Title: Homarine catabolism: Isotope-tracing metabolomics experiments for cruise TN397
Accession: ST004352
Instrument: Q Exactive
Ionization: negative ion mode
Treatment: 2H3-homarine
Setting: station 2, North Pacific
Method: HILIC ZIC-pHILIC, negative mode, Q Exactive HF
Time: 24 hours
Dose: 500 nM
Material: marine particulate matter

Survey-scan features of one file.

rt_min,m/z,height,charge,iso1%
21.02,86.0236,5.9e5,-,-
21.02,113.0345,2.2e5,-,-
21.04,131.0434,5.1e4,-,-
21.04,156.9423,5.0e4,-,-
21.07,207.0883,6.3e4,-,-
21.07,188.0936,5.8e4,-,-
21.07,82.0480,4.5e4,-,-
21.07,124.0393,4.4e4,-,-
21.09,61.0269,8.5e4,-,-
21.09,170.0464,5.4e4,-,-
21.10,132.9833,5.7e5,-,-
21.10,108.0556,1.6e5,-,-
21.10,61.0088,1.4e5,-,-
21.10,93.0002,5.9e4,-,-
21.12,61.0359,9.4e4,-,-
21.12,93.0196,7.0e4,-,-
21.12,66.0166,6.7e4,-,-
21.12,156.0406,5.6e4,-,-
21.12,153.0661,5.3e4,-,-
21.12,112.0029,5.0e4,-,-
21.13,116.9274,1.5e5,-,-
21.13,123.0383,4.8e4,-,-
21.13,110.0368,4.7e4,-,-
21.13,135.0383,4.6e4,-,-
21.15,92.0494,1.7e5,-,-
21.15,123.0301,6.6e4,-,-
21.15,89.9797,5.1e4,-,-
21.16,86.0236,5.7e5,-,-
21.16,168.0772,4.5e4,-,-
21.16,232.0840,4.5e4,-,-
21.16,154.0251,4.4e4,-,-
21.18,113.0232,4.5e4,-,-
21.18,103.0389,4.3e4,-,-
21.26,61.9981,1.2e5,-,-
21.27,69.0163,5.8e4,-,-
21.27,189.0413,4.9e4,-,-
21.29,102.0185,6.4e4,-,-
21.29,156.0405,5.4e4,-,-
21.29,121.0590,5.2e4,-,-
21.29,153.0660,5.1e4,-,-
